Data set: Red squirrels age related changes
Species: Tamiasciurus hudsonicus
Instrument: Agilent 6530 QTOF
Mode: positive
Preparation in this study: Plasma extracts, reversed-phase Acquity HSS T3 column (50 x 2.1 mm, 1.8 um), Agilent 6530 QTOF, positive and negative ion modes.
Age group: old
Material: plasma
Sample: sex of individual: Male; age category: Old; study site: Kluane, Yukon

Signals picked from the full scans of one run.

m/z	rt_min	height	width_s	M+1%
339.159	21.84	5.9e4	4	20
239.132	21.84	3.4e4	3	15
361.235	21.84	3.3e4	3	28
439.310	21.84	2.7e4	3	29
385.203	21.86	6.4e4	4	21
363.222	21.86	3.7e4	3	20
518.326	21.87	9.5e5	4	29
540.308	21.87	5.0e5	4	28
278.640	21.87	8.2e4	3	29
482.326	21.88	3.2e4	3	27
780.427	21.92	1.7e5	3	46
795.388	21.92	3.1e4	5	44
431.316	21.96	2.8e4	3	29
84.960	21.97	3.2e4	5	-
319.225	21.98	8.5e4	4	20
125.986	21.98	8.0e4	5	-
297.243	21.98	2.6e4	4	-
520.341	22.01	1.8e6	4	30
542.323	22.01	5.0e5	3	28
279.647	22.01	1.0e5	4	31
539.313	22.01	4.7e4	3	62
288.633	22.01	2.4e4	4	34
544.341	22.04	3.9e5	4	30
482.325	22.04	2.8e5	4	25
341.212	22.04	4.0e4	3	23
478.294	22.04	1.0e5	3	26
566.322	22.04	8.9e4	3	31
504.307	22.04	7.6e4	4	27
568.338	22.04	4.5e4	4	33
291.647	22.04	2.7e4	4	33
502.294	22.06	5.5e4	3	29
385.292	22.06	2.4e4	5	23
416.374	22.09	7.6e4	3	26
143.959	22.09	2.8e4	6	-
321.241	22.09	1.5e5	3	19
429.320	22.09	9.3e4	4	24
337.236	22.09	5.2e4	2	21
281.248	22.10	3.5e4	3	18
468.390	22.10	2.7e4	4	27
473.346	22.11	1.1e5	4	26
517.372	22.11	5.4e4	4	-
542.324	22.12	6.4e5	5	28
279.647	22.12	9.5e4	2	7
539.314	22.12	8.0e4	3	61
548.300	22.12	2.9e4	4	56
288.634	22.12	2.4e4	3	-
798.978	22.13	3.7e4	3	88
520.342	22.14	3.8e6	5	31
544.341	22.16	7.7e5	4	30
568.340	22.16	7.0e4	4	32
566.323	22.17	8.7e4	6	31
997.627	22.17	8.6e4	3	55
478.295	22.18	2.5e5	3	24
502.297	22.18	1.0e5	4	29
500.276	22.18	3.3e4	4	25
991.673	22.19	1.6e5	3	54
973.625	22.19	2.6e4	3	55
496.341	22.19	1.3e6	3	27
527.310	22.19	2.6e4	4	48
518.323	22.20	2.6e5	4	26
267.647	22.20	4.4e4	3	29
463.304	22.21	1.3e5	4	26
508.337	22.22	1.4e5	4	22
507.330	22.23	2.6e5	4	-
415.214	22.23	8.6e4	3	21
502.369	22.23	4.8e4	4	-
323.255	22.23	2.9e4	8	20
551.357	22.24	3.3e5	4	32
546.380	22.24	1.4e5	4	32
529.373	22.24	2.3e4	4	-
125.986	22.25	5.8e4	6	-
595.384	22.26	3.3e5	4	35
590.428	22.26	9.6e4	4	33
387.252	22.26	6.9e4	3	24
143.959	22.26	2.5e4	6	-
84.960	22.26	2.5e4	6	-
573.400	22.26	2.4e4	4	37
321.242	22.27	3.9e5	2	19
639.410	22.27	3.0e5	3	35
634.454	22.27	8.9e4	3	43
281.247	22.27	7.8e4	3	21
299.259	22.27	5.9e4	3	22
683.437	22.28	2.3e5	3	38
727.462	22.28	1.5e5	4	41
678.480	22.28	6.4e4	3	41
722.506	22.28	4.3e4	3	42
416.773	22.28	2.4e4	2	-
518.323	22.29	5.9e5	7	26
771.487	22.29	9.4e4	4	53
515.313	22.29	8.4e4	5	55
267.648	22.29	7.2e4	3	27
766.523	22.29	3.1e4	4	39
815.513	22.29	4.8e4	5	49
762.978	22.29	4.0e4	4	86
524.303	22.29	3.1e4	2	55
496.341	22.30	3.9e6	5	29
991.673	22.31	2.8e6	3	57
859.539	22.32	3.0e4	5	48
522.356	22.34	4.2e5	4	28
454.293	22.34	4.3e4	4	24
540.321	22.35	2.6e4	4	60
546.356	22.36	6.0e5	4	30
568.338	22.37	1.7e5	4	30
292.655	22.37	3.2e4	3	32
504.311	22.37	2.7e4	4	38
570.356	22.39	2.0e5	3	32
592.338	22.39	9.7e4	3	32
125.986	22.39	5.0e4	4	-
385.293	22.39	3.4e4	3	23
143.959	22.39	2.8e4	5	-
280.264	22.39	1.5e5	2	19
429.315	22.40	5.1e4	3	23
302.244	22.40	4.8e4	4	34
528.318	22.40	3.8e4	2	-
473.346	22.41	3.1e4	3	26
544.338	22.42	6.1e5	7	28
802.002	22.43	3.6e4	4	93
522.357	22.44	3.5e6	4	31
480.310	22.45	1.4e5	3	25
541.328	22.45	7.2e4	6	59
502.292	22.46	2.8e4	3	29
289.641	22.46	2.8e4	7	30
280.655	22.47	8.9e4	7	29
518.323	22.49	2.6e4	7	32
572.370	22.50	4.8e4	3	38
367.189	22.50	3.9e4	3	21
594.351	22.50	3.8e4	3	35
510.356	22.52	9.7e5	3	28
532.338	22.52	5.9e5	4	28
529.329	22.52	3.4e4	3	55
377.267	22.53	2.8e5	3	22
355.284	22.53	5.5e4	3	23
274.655	22.53	5.4e4	4	29
256.263	22.54	5.7e4	3	16
143.959	22.54	3.1e4	14	-
184.985	22.54	2.6e4	14	-
482.362	22.55	1.2e5	3	27
548.373	22.56	4.1e5	4	29
570.355	22.56	3.2e5	4	30
504.344	22.56	7.7e4	3	28
293.663	22.56	3.2e4	3	37
279.233	22.58	2.1e5	3	18
335.152	22.58	7.3e4	3	20
317.180	22.58	6.4e4	3	18
595.403	22.58	2.9e4	3	37
261.221	22.58	2.8e4	3	22
323.199	22.58	2.5e4	3	-
420.776	22.59	4.3e4	3	54
546.354	22.60	7.5e5	4	28
543.343	22.60	4.3e4	3	60
524.372	22.61	1.3e6	3	31
281.663	22.61	5.9e4	4	28
536.371	22.61	4.2e4	4	33
482.329	22.62	3.5e4	2	26
558.353	22.62	2.8e4	5	34
508.377	22.64	2.0e5	3	29
530.359	22.64	1.5e5	3	31
303.232	22.64	1.0e5	4	-
125.986	22.64	4.6e4	14	5
282.279	22.65	1.4e5	3	22
353.266	22.65	6.1e4	2	-
399.196	22.65	2.5e4	2	26
309.243	22.66	1.8e5	2	20
441.298	22.66	9.4e4	2	27
269.227	22.66	3.5e4	3	-
524.373	22.69	3.2e6	5	31
482.325	22.72	7.8e4	4	26
281.663	22.72	6.1e4	3	29
805.024	22.72	3.6e4	5	90
552.330	22.72	3.4e4	5	59
543.344	22.73	7.5e4	6	58
273.258	22.74	3.6e4	3	22
305.247	22.74	2.9e4	3	20
421.783	22.74	2.8e4	4	56
546.354	22.75	2.3e6	3	31
379.283	22.75	5.3e5	3	22
357.300	22.75	3.8e4	3	25
572.370	22.76	8.8e5	3	31
550.388	22.76	4.6e5	3	30
281.248	22.76	3.4e4	4	-
544.342	22.76	3.0e4	5	32
289.253	22.76	2.7e4	3	21
411.252	22.77	6.6e4	3	26
337.169	22.78	9.5e4	5	20
319.196	22.78	7.1e4	5	20
599.435	22.78	4.3e4	4	46
501.377	22.81	2.6e4	3	30
545.402	22.81	2.5e4	3	-
273.258	22.82	3.7e4	3	26
508.377	22.83	2.3e4	3	36
466.331	22.84	6.1e4	3	32
143.959	22.84	4.8e4	6	-
469.331	22.84	3.9e4	3	30
538.389	22.84	1.6e5	4	30
560.371	22.84	1.1e5	5	30
184.986	22.84	3.9e4	6	8
510.394	22.88	1.7e5	3	28
469.343	22.88	4.4e4	2	-
532.376	22.89	4.0e5	3	29
468.347	22.89	1.1e5	3	-
